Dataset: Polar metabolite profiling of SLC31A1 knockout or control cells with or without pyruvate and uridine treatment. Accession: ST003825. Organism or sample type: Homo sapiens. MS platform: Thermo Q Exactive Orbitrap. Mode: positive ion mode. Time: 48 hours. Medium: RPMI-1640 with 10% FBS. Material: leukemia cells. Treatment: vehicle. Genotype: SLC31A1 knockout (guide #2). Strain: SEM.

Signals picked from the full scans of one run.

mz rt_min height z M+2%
400.855 19.75 3.3e4 - -
394.846 19.80 3.5e4 - -
312.899 19.83 6.5e4 - -
120.066 19.83 5.5e4 - -
422.864 19.83 3.9e4 - -
218.949 19.85 7.6e4 - -
300.896 19.85 3.3e4 - -
143.040 19.88 2.7e5 - -
118.086 19.91 3.4e5 - -
161.050 19.91 2.8e5 - -
239.139 19.91 1.8e5 - -
296.925 19.91 1.5e5 - -
186.944 19.91 9.5e4 - -
139.018 19.91 6.0e4 - -
120.024 19.91 3.0e4 - -
194.085 19.91 2.9e4 - -
188.176 19.93 3.8e4 - -
215.028 19.93 3.8e4 - -
454.814 19.93 3.0e4 - -
182.077 19.96 1.4e5 - -
180.044 19.96 8.3e4 - -
390.876 19.96 7.3e4 - -
221.017 19.96 7.3e4 - -
362.897 19.96 6.1e4 - -
273.960 19.96 5.7e4 - -
165.068 19.96 4.2e4 - -
293.004 19.96 3.8e4 - -
141.051 19.96 3.7e4 - -
123.040 19.98 1.8e5 1 15
179.061 19.98 1.3e5 - -
315.970 19.98 9.8e4 - -
297.959 19.98 8.1e4 - -
239.027 19.98 5.9e4 - -
438.839 19.98 5.7e4 - -
166.064 19.98 5.2e4 - -
452.880 19.98 4.5e4 - -
